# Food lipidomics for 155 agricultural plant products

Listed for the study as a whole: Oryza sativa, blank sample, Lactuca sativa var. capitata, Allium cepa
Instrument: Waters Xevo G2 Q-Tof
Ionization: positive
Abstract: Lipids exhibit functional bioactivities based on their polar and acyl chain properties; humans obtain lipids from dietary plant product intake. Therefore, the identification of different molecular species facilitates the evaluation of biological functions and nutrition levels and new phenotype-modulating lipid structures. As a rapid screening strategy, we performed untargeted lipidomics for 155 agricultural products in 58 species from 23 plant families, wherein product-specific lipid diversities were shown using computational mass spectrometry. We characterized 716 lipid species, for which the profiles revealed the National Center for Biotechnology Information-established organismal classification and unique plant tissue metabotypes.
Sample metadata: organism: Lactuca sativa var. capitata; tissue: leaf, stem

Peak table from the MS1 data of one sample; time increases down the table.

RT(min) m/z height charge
6.40 882.687 8.2e2 1
6.40 1045.730 6.6e2 -
6.40 759.582 4.6e2 -
6.40 874.555 4.5e2 -
6.40 1461.960 4.4e2 -
6.40 834.229 3.9e2 -
6.40 832.237 3.5e2 -
6.40 1038.808 2.3e2 -
6.41 1066.843 5.5e2 1
6.41 844.594 5.5e2 -
6.41 1098.822 2.5e2 -
6.42 724.672 5.5e2 -
6.42 886.731 4.7e2 -
6.42 209.156 3.2e2 -
6.42 1047.723 2.4e2 -
6.43 783.565 6.1e2 -
6.43 555.439 5.6e2 -
6.43 1046.761 3.0e2 -
6.43 785.655 2.7e2 -
6.43 1115.691 2.7e2 -
6.44 392.281 5.9e2 -
6.44 945.745 5.4e2 -
6.44 535.521 4.0e2 -
6.45 757.559 8.8e2 -
6.45 1055.790 4.9e2 -
6.45 1052.847 3.1e2 -
6.45 149.028 2.9e2 -
6.46 170.134 8.2e2 1
6.46 581.463 3.5e2 -
6.46 760.578 2.5e2 -
6.46 170.125 9.6e2 -
6.46 781.552 6.8e2 -
6.46 535.424 4.7e2 -
6.46 828.649 2.8e2 -
6.46 785.684 3.9e2 -
6.46 581.479 2.4e2 -
6.47 892.530 5.7e2 -
6.47 854.674 4.7e2 -
6.47 748.627 3.0e2 -
6.47 747.599 2.4e2 -
